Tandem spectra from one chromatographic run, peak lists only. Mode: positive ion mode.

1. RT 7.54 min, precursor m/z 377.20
dominant, 33-100%: 377.1959, 359.1865, 299.1646, 119.0857, 157.1014, 107.0859, 145.1014, 81.0701, 133.1015, 87.0442, 229.1225 | intermediate, 8-33%: 159.1171, 131.0855, 173.0966, 341.1736, 93.0702, 105.0702, 85.0651, 101.0600, 299.1285, 171.1173, 109.0650, 121.1014, 161.0964, 95.0856, 267.1383, 169.1009, 285.1491

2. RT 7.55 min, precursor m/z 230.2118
dominant, 33-100%: 177.1641, 195.1747, 121.1014, 97.1014, 95.0857, 83.0858, 135.1170 | intermediate, 8-33%: 81.0702, 212.2013, 107.0857, 139.1119, 97.0650, 125.0963, 111.0806, 109.1014, 111.1170, 93.0701, 230.2118 | minor, 0-8%: 114.0915, 137.1327, 100.0758, 123.1170, 79.0545, 85.1014, 153.1276, 149.1329, 85.0650, 213.1853

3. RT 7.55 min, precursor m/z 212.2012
dominant, 33-100%: 212.2019, 177.1642, 97.1014, 195.1748, 83.0859, 95.0857 | intermediate, 8-33%: 121.1016, 81.0703, 111.1171, 114.0916, 100.0761, 107.0858, 111.0807, 135.1172, 152.1159, 93.0702, 97.0650, 109.1014, 125.0961, 128.1075, 180.1115, 86.0603, 123.1170, 79.0546 | minor, 0-8%: 85.0651, 139.1121, 149.1325, 152.0702

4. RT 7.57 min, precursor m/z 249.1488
dominant, 33-100%: 147.0807, 249.1491 | intermediate, 8-33%: 119.0858, 231.1385, 175.0758, 189.1278, 95.0494, 203.1436, 189.0913, 161.0964, 171.1171, 93.0701, 133.1016, 161.1327, 107.0858, 83.0494, 91.0544, 213.1281 | minor, 0-8%: 135.0807, 145.1016, 165.0552, 105.0700, 109.0649, 175.1120, 131.0861, 185.1329, 147.1171, 95.0857

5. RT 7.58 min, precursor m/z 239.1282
dominant, 33-100%: 105.0338, 149.0601, 117.0548 | intermediate, 8-33%: 163.0758, 179.1071 | minor, 0-8%: 239.1281, 161.0965, 133.1014, 197.1179, 119.0858, 207.1014

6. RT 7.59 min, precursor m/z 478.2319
dominant, 33-100%: 225.0436, 189.0946 | intermediate, 8-33%: 95.0161, 249.0794, 277.1469, 145.0683, 147.0475, 227.0227, 251.0591, 295.0850, 193.0715, 77.0057 | minor, 0-8%: 195.0507, 443.2072, 89.0600, 447.3472, 99.0442

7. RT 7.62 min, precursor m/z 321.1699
dominant, 33-100%: 321.1691 | intermediate, 8-33%: 303.1595, 303.1957, 119.0859, 243.1386, 289.1440, 145.1016, 107.0858, 105.0701, 261.1490, 257.1545, 201.1278, 187.1127, 173.0962, 93.0702, 275.1648, 229.1224, 159.1170, 95.0857, 121.1013, 215.1435, 161.0964, 133.1015, 215.1075, 91.0545, 157.1016, 173.1329, 135.0807

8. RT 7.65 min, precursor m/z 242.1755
dominant, 33-100%: 147.1171, 165.1277, 182.1543 | intermediate, 8-33%: 81.0702, 193.1227, 210.1492, 123.1170, 175.1120, 105.0701, 119.0857, 121.1014, 91.0544, 133.1014, 157.1015, 107.0857 | minor, 0-8%: 211.1333, 95.0857, 93.0701, 97.0650, 154.1592, 197.1539, 79.0545, 109.0650, 225.1489, 131.0857, 137.1328, 83.0858, 100.0759

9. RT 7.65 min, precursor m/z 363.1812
dominant, 33-100%: 363.1800, 345.1702, 285.1494, 225.1283 | intermediate, 8-33%: 107.0857, 95.0857, 119.0859, 317.1754, 257.1537, 93.0703, 171.1171, 173.0966, 145.1014, 267.1384, 303.1606, 131.0859, 81.0704, 109.1012, 187.1121, 95.0494, 299.1645, 243.1376, 143.0857, 253.1229, 161.0966, 133.1015, 105.0704, 121.1015

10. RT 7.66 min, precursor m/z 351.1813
dominant, 33-100%: 351.1800, 273.1494, 333.2066, 107.0858, 287.1647, 333.1701, 119.0859, 157.1014, 213.1282, 159.1172, 231.1387, 301.1439, 95.0858, 171.1170 | intermediate, 8-33%: 133.1013, 217.1232, 259.1334, 319.1543, 145.1017, 109.0650, 255.1390, 121.1015, 93.0702, 161.0967, 149.0962, 81.0702, 173.0965, 245.1537

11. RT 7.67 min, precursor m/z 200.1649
dominant, 33-100%: 81.0702, 95.0857, 147.1170, 85.0650, 165.1277 | intermediate, 8-33%: 183.1382, 123.1170, 119.0857, 105.0701, 121.1013, 137.1327, 91.0543, 99.0805, 97.0649 | minor, 0-8%: 200.1649, 83.0858, 107.0857, 79.0545, 93.0700

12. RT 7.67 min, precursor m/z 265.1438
dominant, 33-100%: 265.1436, 205.1227, 191.1070, 247.1332, 187.1123, 145.1015, 173.0964, 159.1172, 219.1384, 233.1172, 107.0857 | intermediate, 8-33%: 177.1276, 163.1120, 119.0858, 109.1014, 247.1700, 149.0964, 215.1073, 121.1014, 207.1021, 161.0965, 105.0700, 131.0858, 135.0806, 177.0914, 159.0809, 173.1327, 167.0707

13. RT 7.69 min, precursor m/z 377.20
dominant, 33-100%: 377.1944, 359.1857, 107.0857, 171.1170, 299.1643 | intermediate, 8-33%: 105.0702, 95.0857, 225.1276, 81.0703, 119.0858, 239.1440, 145.1013, 121.1011, 157.1013, 133.1011, 135.0807, 211.1124, 285.1486, 159.1171, 345.1730, 313.1137, 243.1385, 149.0963, 95.0494, 317.1759, 147.1171, 341.2073, 281.1537

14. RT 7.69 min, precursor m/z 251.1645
dominant, 33-100%: 251.1642, 233.1539, 97.0649, 83.0858, 107.0856, 191.1432, 149.0964, 111.0806 | intermediate, 8-33%: 145.1016, 175.1120, 121.1013, 135.0806, 95.0856, 133.1013, 147.1170, 191.1068, 177.0913, 109.0649, 119.0856, 105.0701, 131.0856, 163.1118, 173.1328, 95.0493, 173.0963, 81.0702, 93.0700, 109.1013

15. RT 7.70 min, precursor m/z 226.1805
dominant, 33-100%: 173.1328, 81.0702, 95.0857, 107.0857, 131.0857, 93.0700 | intermediate, 8-33%: 191.1432, 149.1328, 163.1483, 79.0545, 121.1014, 226.1808, 147.1170, 83.0858, 209.1541, 91.0544, 97.0648, 109.1015, 97.1014, 105.0701, 145.1015, 117.0701, 109.0650, 84.9600 | minor, 0-8%: 111.0804, 166.0948, 162.0084, 208.1422

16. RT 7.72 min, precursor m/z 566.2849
dominant, 33-100%: 225.0434, 251.0589 | intermediate, 8-33%: 295.0849, 147.0475, 227.0225, 249.0794, 95.0160, 145.0681 | minor, 0-8%: 548.3226, 189.0941, 77.0056

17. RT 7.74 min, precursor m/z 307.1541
dominant, 33-100%: 307.1534, 229.1226, 247.1328, 289.1800, 215.1074, 187.1119, 275.1278, 191.0704, 201.1277, 159.1169, 145.1014, 189.1279, 289.1438, 119.0858, 99.0442, 173.0966, 107.0857, 109.0649 | intermediate, 8-33%: 231.1385, 81.0701, 135.0806, 133.1013, 93.0700, 95.0857, 233.1179, 105.0701, 261.1486, 121.1013

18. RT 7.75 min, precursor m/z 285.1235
dominant, 33-100%: 285.1234, 267.1131 | intermediate, 8-33%: 239.1182 | minor, 0-8%: 212.1084, 235.1334, 193.0863

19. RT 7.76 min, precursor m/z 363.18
dominant, 33-100%: 363.1792, 345.1702, 285.1487, 105.0702, 107.0857 | intermediate, 8-33%: 257.1534, 331.1548, 119.0859, 95.0857, 317.1751, 157.1017, 131.0861, 303.1595, 225.1281, 271.1692, 299.1641, 109.0650, 197.1329, 95.0494, 171.1171, 243.1376, 145.1015, 109.1014, 211.1120, 93.0699, 161.0968, 229.1230, 313.1435

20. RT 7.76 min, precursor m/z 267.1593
dominant, 33-100%: 207.1383, 235.1333, 267.1594, 217.1227, 193.1226 | intermediate, 8-33%: 189.1276, 97.0649, 249.1487, 151.0757, 123.0805, 175.1122, 151.1121, 133.1013, 119.0857, 139.0755, 93.0700, 147.1168, 107.0857, 161.0963, 95.0856, 135.0806, 109.0649, 171.1171, 111.0806, 231.1380, 147.0806, 175.0755, 161.1329

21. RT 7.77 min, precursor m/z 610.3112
dominant, 33-100%: 225.0434, 251.0588 | intermediate, 8-33%: 147.0474, 249.0796, 295.0847, 227.0226, 95.0160 | minor, 0-8%: 145.0681, 77.0056, 191.0734, 192.1388

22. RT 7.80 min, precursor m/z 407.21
dominant, 33-100%: 407.2073, 133.1014, 105.0702, 389.1969, 95.0855, 119.0856, 95.0494, 343.1925, 375.1406, 171.1173, 81.0702, 215.2204, 135.0806, 107.0859, 147.0808, 93.0700, 269.1177, 157.1018, 192.1390, 173.0965, 215.1250 | intermediate, 8-33%: 199.1122, 121.1013, 311.1647, 315.1582, 163.0755, 329.1754, 131.0858

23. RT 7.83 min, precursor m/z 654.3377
dominant, 33-100%: 225.0434, 251.0589 | intermediate, 8-33%: 147.0475, 295.0848, 249.0796, 227.0227, 95.0161 | minor, 0-8%: 145.0684, 191.0736, 77.0057, 89.0599, 189.0942

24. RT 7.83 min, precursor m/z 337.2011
dominant, 33-100%: 337.2014, 235.1334, 151.0757 | intermediate, 8-33%: 97.0286, 189.1275, 207.1382, 319.1540, 305.1389, 217.1229, 259.1337, 145.1014, 319.1908, 175.1120, 161.0963, 107.0856, 157.1014, 119.0857, 93.0702, 171.1168, 305.1751, 199.1123, 81.0703, 245.1176, 133.1014, 159.1173, 287.1647, 95.0859, 273.1490

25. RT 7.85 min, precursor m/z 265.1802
dominant, 33-100%: 265.1799, 135.0806, 233.1540, 191.1434 | intermediate, 8-33%: 145.1014, 189.1277, 97.0650, 131.0858, 159.1171, 247.1332, 149.0965, 187.1483, 177.0914, 205.1590, 93.0701, 205.1230, 233.1190, 107.0857, 187.1124, 173.1328, 191.1074, 119.0858, 105.0702, 121.1014, 173.0966, 133.1015, 121.0649, 95.0857

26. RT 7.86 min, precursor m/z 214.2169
dominant, 33-100%: 214.2169, 196.2064 | intermediate, 8-33%: 84.0810, 141.0005, 95.0858 | minor, 0-8%: 81.0702, 109.1013, 158.0272, 83.0860, 98.0966, 97.1014

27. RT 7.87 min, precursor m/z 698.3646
dominant, 33-100%: 225.0434, 251.0589 | intermediate, 8-33%: 147.0474, 249.0797, 295.0848, 95.0161, 227.0228, 89.0599 | minor, 0-8%: 191.0737, 77.0058, 133.0862, 145.0681

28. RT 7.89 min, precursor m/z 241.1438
dominant, 33-100%: 209.1176, 191.1069 | intermediate, 8-33%: 167.1070, 131.0857, 177.0913, 123.0806, 149.0964, 163.1120, 159.0807 | minor, 0-8%: 107.0857, 241.1437, 121.1014, 135.0806, 151.0756, 133.1014

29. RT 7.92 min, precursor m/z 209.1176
dominant, 33-100%: 191.1069, 209.1173, 163.1120, 149.0963, 131.0857, 177.0914, 167.1069 | intermediate, 8-33%: 121.1013, 135.0806, 107.0857, 123.0806, 93.0701, 133.1013, 91.0543, 135.1169, 159.0808, 191.1431, 149.1324, 105.0701, 121.0650, 151.1120, 84.9599, 151.0755, 109.0648, 117.0701, 119.0857, 149.0603, 173.1332

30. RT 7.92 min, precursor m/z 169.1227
dominant, 33-100%: 93.0701, 133.1014 | intermediate, 8-33%: 111.0807, 105.0701, 151.1120, 123.1170, 107.0858, 91.0544, 81.0702, 109.1015 | minor, 0-8%: 169.1225, 109.0650

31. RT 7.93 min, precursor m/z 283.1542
dominant, 33-100%: 125.0963, 223.1333, 107.0857, 181.1226, 205.1227 | intermediate, 8-33%: 149.0600, 141.0548, 145.1014, 191.1071, 83.0858, 85.0286, 173.0964, 139.0757, 251.1282, 187.1120, 165.0913, 121.1014, 233.1175, 139.1120, 163.1120, 81.0701, 209.1176, 119.0857 | minor, 0-8%: 95.0856, 109.0650, 163.0757, 201.0913, 131.0857

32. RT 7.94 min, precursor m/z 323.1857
dominant, 33-100%: 323.1848, 185.1336, 305.1749, 231.1027, 245.1538, 273.1487, 101.0600, 227.1433, 245.1176, 133.1016, 159.1173, 145.1014, 287.1646, 157.1014, 171.1172, 255.2150, 107.0857, 121.1016, 203.1068, 119.0852, 199.1491, 93.0702, 95.0857, 147.1173, 143.0858, 118.0864, 161.0964, 105.0701

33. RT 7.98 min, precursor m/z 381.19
dominant, 33-100%: 81.0702, 93.0700, 107.0858, 95.0856, 105.0699, 133.1015, 121.1012, 119.0858, 145.1013, 109.0649, 161.0961, 303.1596, 157.1013, 123.0807, 381.1892, 243.1389, 331.1543, 159.1173, 135.0807, 121.0648, 173.0959, 83.0495, 175.1125, 131.0858, 187.1124, 177.1273, 147.0808, 171.1177

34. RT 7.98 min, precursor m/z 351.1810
dominant, 33-100%: 333.1699, 273.1489, 107.0857, 119.0856, 161.0962, 159.1172, 95.0856, 93.0699, 135.0808, 319.1539, 301.1426, 157.1019, 245.1535, 277.1585, 199.1121, 123.0806, 185.1326, 105.0700, 145.1013, 171.1170, 287.1647, 213.1278, 241.1229, 227.1432, 259.1325, 133.1017, 149.0963, 109.0651

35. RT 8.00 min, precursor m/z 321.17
dominant, 33-100%: 321.1694, 99.0807, 303.1593, 107.0857, 119.0858, 159.1171, 133.1015, 243.1380, 187.1120, 95.0857, 145.1017 | intermediate, 8-33%: 85.0650, 173.0966, 261.1497, 201.1279, 109.0650, 275.1649, 135.0807, 105.0700, 161.0965, 303.1953, 157.1017, 229.1229, 289.1441, 81.0702, 121.1014, 173.1332, 109.1015

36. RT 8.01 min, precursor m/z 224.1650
dominant, 33-100%: 224.1650, 206.1543 | intermediate, 8-33%: 164.1070 | minor, 0-8%: 178.1220, 152.1071, 163.0992, 150.0906

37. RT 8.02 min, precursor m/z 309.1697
dominant, 33-100%: 309.1687, 95.0857, 277.1438, 217.1228, 231.1386, 291.1593, 85.0650, 109.1014, 259.1335, 81.0702, 121.1013, 119.0858, 107.0857, 135.0809, 189.1275, 175.1124, 93.0701, 245.1178, 189.0914, 249.1489, 105.0702, 291.1954, 203.1075, 161.0965, 145.1015, 157.1018, 147.0805, 123.0807

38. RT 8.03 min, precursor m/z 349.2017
dominant, 33-100%: 349.2006, 331.1909, 119.0858, 331.1540, 229.1225, 107.0857, 187.1117, 317.1397, 285.1852, 271.1674, 157.1015, 243.1375, 93.0700, 95.0858, 105.0701, 81.0702, 159.1171, 313.1804, 183.1170, 171.1169, 289.1436, 173.0964, 85.0651 | intermediate, 8-33%: 109.0650, 145.1013, 239.1797, 271.1337, 133.1012

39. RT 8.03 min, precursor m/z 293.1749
dominant, 33-100%: 95.0857, 99.0806, 293.1749, 85.0650, 107.0857, 159.1173, 275.2008, 121.1013, 145.1014, 109.1014, 149.0965, 93.0701, 119.0858, 275.1648, 173.1328, 133.1014, 125.0964, 201.1277, 81.0702, 215.1435, 135.0807, 173.0964, 137.0964, 233.1172, 105.0701, 187.1122, 157.1016, 147.1174

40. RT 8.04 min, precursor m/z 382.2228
dominant, 33-100%: 347.1861, 365.1969 | intermediate, 8-33%: 301.1797, 273.1849, 291.1956, 319.1909, 157.0434, 181.0865, 139.0757, 125.0600, 147.1170, 195.1382 | minor, 0-8%: 283.1695, 217.1225, 333.1704, 329.1744, 81.0702, 193.1225, 255.1744, 161.1328, 245.1174, 133.1014, 93.0700, 135.1173, 305.1389, 119.0857, 109.0650, 221.1171

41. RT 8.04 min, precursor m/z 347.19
dominant, 33-100%: 347.1858, 329.1752 | intermediate, 8-33%: 95.0858, 81.0702, 107.0858, 109.1014, 283.1698, 301.1802, 269.1538, 291.1239, 119.0858, 93.0702, 133.1016, 147.1174, 157.1017, 131.0859, 287.1646, 145.1018, 227.1077, 121.1016, 315.1600, 159.1176, 161.0963, 123.0810, 109.0651, 171.1174, 311.1645, 85.0651

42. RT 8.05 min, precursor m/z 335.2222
dominant, 33-100%: 317.2112, 305.2113, 335.2217, 299.2002, 243.1384, 173.1328, 205.1229 | intermediate, 8-33%: 219.1384, 95.0857, 217.1228, 171.1170, 199.1483, 159.1172, 81.0702, 167.0707, 133.1015, 119.0858, 281.1899, 253.1957, 185.1327, 187.1121, 109.1014, 107.0857, 157.1015, 121.1014, 197.1328, 145.1014, 215.1432

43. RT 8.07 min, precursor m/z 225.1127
dominant, 33-100%: 165.0913, 147.0806 | intermediate, 8-33%: 119.0857, 193.0863, 105.0700, 121.1014, 165.1278, 151.0755, 207.1380, 147.1171, 107.0857, 193.1224 | minor, 0-8%: 123.0805, 95.0856, 109.1013, 151.1119, 133.1014, 137.0599, 109.0651, 149.0962, 91.0543, 137.0963, 225.1117, 81.0702, 211.0966, 175.0758, 99.0442, 93.0699

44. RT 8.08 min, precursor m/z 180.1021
dominant, 33-100%: 180.1021, 152.0708 | intermediate, 8-33%: 137.0473, 165.0787 | minor, 0-8%: 120.0445

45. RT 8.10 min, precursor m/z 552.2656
dominant, 33-100%: 155.0705, 87.0443 | intermediate, 8-33%: 173.0812, 259.1174, 241.1069, 277.1285, 345.1544, 191.0918, 363.1651 | minor, 0-8%: 105.0549, 447.3449, 95.0857, 109.0651, 93.0701, 111.0808, 135.0807, 95.0491, 99.0441, 105.0701, 107.0858, 109.1014, 81.0700, 133.1013

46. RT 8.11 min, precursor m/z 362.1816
dominant, 33-100%: 155.0705 | intermediate, 8-33%: 143.0705, 259.1177, 345.1563, 87.0443, 241.1071, 173.0816 | minor, 0-8%: 97.0652, 107.0859, 165.0909

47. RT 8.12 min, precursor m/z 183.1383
dominant, 33-100%: 93.0700, 125.0963, 133.1013 | intermediate, 8-33%: 151.1120, 105.0700 | minor, 0-8%: 91.0543, 123.1169, 107.0856, 81.0701, 95.0856, 183.1384, 123.0807

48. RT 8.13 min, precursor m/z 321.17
dominant, 33-100%: 321.1695, 303.1595, 243.1383, 107.0858, 133.1013 | intermediate, 8-33%: 201.1279, 261.1489, 159.1174, 145.1014, 81.0702, 95.0857, 119.0856, 93.0701, 229.1227, 161.0962, 289.1443, 215.1426, 257.1543, 121.1013, 109.0649, 105.0700, 173.1328, 173.0961, 275.1643, 157.1013, 215.1079, 303.1952, 187.1119

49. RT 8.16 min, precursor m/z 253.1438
dominant, 33-100%: 253.1438, 207.1382, 193.0861, 221.1176, 197.0812, 193.1226, 179.0706, 175.1120, 133.1013 | intermediate, 8-33%: 235.1329, 137.0600, 161.0963, 133.0650, 119.0856, 109.0649, 147.1172, 107.0858, 235.1695, 105.0699, 151.0756, 81.0702, 203.1073, 95.0857, 109.1014, 85.0651, 93.0700, 179.1066, 157.1015

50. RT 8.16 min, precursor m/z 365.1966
dominant, 33-100%: 365.1959, 81.0702, 121.1014, 145.1016, 347.1857, 119.0858, 171.1168, 95.0857, 133.1013, 107.0857, 109.0650, 183.1383, 93.0700, 287.1641, 139.1119, 269.1539, 185.0959, 199.1122, 135.0809, 273.1490, 123.0807, 89.0600, 315.1595, 131.0857, 227.1430, 173.0965, 157.1017, 255.1373

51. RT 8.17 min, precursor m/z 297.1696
dominant, 33-100%: 193.1226, 187.1120, 205.1227, 233.1177, 261.1488 | intermediate, 8-33%: 265.1436, 219.1384, 109.0650, 113.0000, 243.1380, 151.0757, 145.1014, 159.1172, 173.0963, 237.1486, 247.1330, 215.1073, 191.1072, 279.1591, 135.0807, 297.1699, 177.0912, 149.0965 | minor, 0-8%: 107.0856, 159.0810, 133.1013, 163.1121, 119.0858

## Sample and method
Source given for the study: environmental samples
Instrument: Q Exactive
Study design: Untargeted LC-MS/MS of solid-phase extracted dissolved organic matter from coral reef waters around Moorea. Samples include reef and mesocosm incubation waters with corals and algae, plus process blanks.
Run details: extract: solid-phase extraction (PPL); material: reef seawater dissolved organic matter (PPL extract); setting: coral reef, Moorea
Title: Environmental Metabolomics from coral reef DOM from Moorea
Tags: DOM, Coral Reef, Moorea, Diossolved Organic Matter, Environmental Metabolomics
